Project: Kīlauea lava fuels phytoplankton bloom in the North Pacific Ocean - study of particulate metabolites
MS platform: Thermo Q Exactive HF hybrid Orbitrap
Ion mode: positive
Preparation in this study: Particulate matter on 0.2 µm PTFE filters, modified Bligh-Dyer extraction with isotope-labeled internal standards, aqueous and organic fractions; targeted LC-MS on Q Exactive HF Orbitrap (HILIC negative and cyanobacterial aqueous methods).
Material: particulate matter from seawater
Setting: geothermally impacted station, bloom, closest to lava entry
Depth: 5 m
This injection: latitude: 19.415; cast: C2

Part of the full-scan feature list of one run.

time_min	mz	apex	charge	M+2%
6.37	170.154	4.8e4	-	-
6.38	95.050	3.9e5	-	-
6.38	296.141	5.1e4	-	-
6.39	94.546	1.5e5	-	-
6.39	188.563	2.0e5	-	-
6.42	356.255	1.4e5	2	-
6.44	111.522	6.1e4	-	-
6.45	496.181	9.4e4	1	-
6.45	102.027	8.8e4	-	-
6.45	183.989	5.9e4	-	-
6.45	197.020	3.8e4	-	-
6.46	240.139	5.4e4	-	-
6.47	599.402	1.7e5	1	-
6.47	300.204	1.5e5	2	-
6.47	188.563	2.3e5	-	-
6.48	95.050	4.3e5	-	-
6.48	102.092	8.1e4	-	-
6.50	405.807	5.2e5	2	-
6.50	111.021	4.4e5	-	-
6.51	440.312	1.7e5	1	-
6.51	171.138	5.1e4	-	-
6.52	218.157	2.6e5	-	-
6.52	167.548	7.9e4	-	-
6.52	153.127	6.5e4	-	-
6.52	149.023	2.6e5	-	-
6.52	141.983	6.2e4	-	-
6.53	111.021	5.4e5	-	-
6.53	95.050	4.4e5	-	-
6.54	102.041	6.5e4	-	-
6.54	202.180	5.0e4	-	-
6.54	341.244	4.9e4	-	-
6.55	201.131	1.1e5	-	-
6.55	222.610	5.7e4	-	-
6.56	583.407	4.2e4	-	-
6.57	340.190	2.1e5	1	-
6.58	382.244	6.0e4	-	-
6.58	387.199	5.3e4	-	-
6.58	141.983	5.1e4	-	-
6.58	111.021	5.7e5	-	-
6.59	188.563	2.4e5	-	-
6.59	111.522	5.7e4	-	-
6.60	141.983	5.6e4	-	-
6.61	349.739	6.7e4	-	-
6.61	102.041	7.1e4	-	-
6.61	300.204	4.9e4	-	-
6.62	158.003	5.5e5	-	-
6.62	599.402	6.2e4	-	-
6.62	156.991	2.3e5	-	-
6.63	243.159	5.3e4	-	-
6.64	188.563	1.8e5	-	-
6.64	141.983	5.2e4	-	-
6.64	265.123	8.7e4	-	-
6.65	111.021	5.2e5	-	-
6.65	95.050	3.6e5	-	-
6.65	156.991	2.4e5	-	-
6.65	332.736	5.8e4	2	-
6.66	303.884	9.2e4	-	-
6.66	102.026	5.4e4	-	-
6.66	181.102	4.0e4	-	-
6.67	209.201	4.9e4	-	-
6.67	239.091	4.6e4	-	-
6.67	221.081	4.5e4	-	-
6.68	188.563	2.2e5	-	-
6.68	343.212	1.4e5	1	-
6.69	412.797	1.4e5	2	-
6.69	111.522	5.9e4	-	-
6.70	200.164	4.3e4	-	-
6.70	340.259	1.3e5	2	-
6.70	102.027	7.5e4	-	-
6.70	167.107	6.6e4	-	-
6.71	205.086	9.7e4	-	-
6.71	771.389	7.0e4	2	-
6.71	679.512	5.5e4	-	-
6.71	373.222	5.8e4	-	-
6.72	111.020	5.2e5	-	-
6.72	222.610	5.9e4	-	-
6.73	188.563	1.9e5	-	-
6.73	770.887	1.0e5	1	-
6.75	188.563	1.8e5	-	-
6.75	462.349	1.3e5	2	-
6.75	102.027	7.3e4	-	-
6.75	431.225	4.8e4	-	-
6.76	426.270	1.2e5	1	-
6.76	281.138	4.4e4	-	-
6.78	158.003	5.4e5	-	-
6.78	375.720	3.7e4	-	-
6.78	111.021	5.4e5	-	-
6.78	188.563	1.6e5	-	-
6.78	712.486	9.6e4	1	-
6.79	356.746	3.5e5	2	-
6.79	169.017	4.3e4	-	-
6.79	197.020	3.8e4	-	-
6.80	168.016	4.7e5	-	-
6.80	146.039	1.1e5	-	-
6.81	554.428	4.5e4	-	-
6.81	102.028	5.5e4	-	-
6.81	141.983	5.5e4	-	-
6.82	156.991	2.3e5	-	-
6.82	169.086	1.8e5	-	-
6.82	265.141	7.8e4	-	-
